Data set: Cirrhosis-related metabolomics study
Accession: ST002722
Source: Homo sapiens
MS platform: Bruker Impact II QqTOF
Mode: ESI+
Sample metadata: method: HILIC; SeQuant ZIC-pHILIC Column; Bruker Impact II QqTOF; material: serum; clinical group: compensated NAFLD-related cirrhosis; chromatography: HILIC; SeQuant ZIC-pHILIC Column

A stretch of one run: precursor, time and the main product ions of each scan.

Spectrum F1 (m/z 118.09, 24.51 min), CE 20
m/z | Relative intensity
118.09 | 100.0

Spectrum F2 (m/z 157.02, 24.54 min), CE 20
m/z | Relative intensity
98.98 | 100.0

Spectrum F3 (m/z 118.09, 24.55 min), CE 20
m/z | Relative intensity
118.09 | 100.0

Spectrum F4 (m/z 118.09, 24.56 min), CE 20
m/z | Relative intensity
118.09 | 100.0

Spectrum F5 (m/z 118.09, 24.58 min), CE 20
m/z | Relative intensity
118.09 | 100.0

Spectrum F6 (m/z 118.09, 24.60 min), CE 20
m/z | Relative intensity
118.09 | 100.0

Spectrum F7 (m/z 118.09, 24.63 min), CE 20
m/z | Relative intensity
118.09 | 100.0

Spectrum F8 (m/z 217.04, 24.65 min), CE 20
m/z | Relative intensity
98.98 | 100.0

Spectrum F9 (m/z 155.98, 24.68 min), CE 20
m/z | Relative intensity
98.98 | 100.0

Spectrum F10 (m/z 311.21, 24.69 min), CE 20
m/z | Relative intensity
311.21 | 100.0

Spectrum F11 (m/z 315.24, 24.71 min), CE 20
m/z | Relative intensity
315.24 | 100.0

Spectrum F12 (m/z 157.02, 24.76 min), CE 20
m/z | Relative intensity
98.98 | 100.0
